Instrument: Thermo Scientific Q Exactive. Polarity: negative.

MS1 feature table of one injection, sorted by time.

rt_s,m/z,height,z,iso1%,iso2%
447,228.049,1.7e5,-,-,-
447,288.120,8.5e4,-,-,-
447,359.045,5.9e4,-,-,-
448,277.129,8.9e4,-,-,-
448,231.023,1.8e5,-,-,-
448,315.081,1.2e5,-,-,-
448,497.094,6.4e4,-,-,-
448,332.034,5.5e4,-,-,-
448,312.172,3.6e4,-,-,-
448,301.217,3.3e4,-,-,-
448,144.030,3.2e4,-,-,-
449,250.031,2.3e5,-,-,-
449,337.063,8.0e4,-,-,-
449,519.075,5.7e4,-,-,-
449,290.023,4.8e4,-,-,-
449,147.043,4.3e4,-,-,-
449,304.115,4.0e4,-,-,-
449,475.111,3.8e4,-,-,-
449,99.028,1.7e5,-,-,-
449,98.056,5.2e4,-,-,-
449,299.202,3.6e4,-,-,-
451,430.390,3.2e4,-,-,-
452,136.024,5.5e4,-,-,-
453,140.963,3.4e5,-,-,-
453,307.075,5.3e4,-,-,-
453,403.556,6.6e4,-,-,-
455,679.106,5.4e4,-,-,-
455,135.021,4.4e4,-,-,-
455,344.032,3.8e4,-,-,-
455,305.045,3.7e4,-,-,-
455,98.056,3.3e4,-,-,-
455,306.248,9.3e4,-,-,-
455,413.170,6.1e4,-,-,-
455,309.076,6.0e4,-,-,-
455,288.066,4.5e4,-,-,-
456,122.033,2.1e5,-,-,-
456,304.061,1.0e5,-,-,-
456,278.038,3.1e4,-,-,-
456,165.038,8.7e4,-,-,-
456,307.073,7.4e4,-,-,-
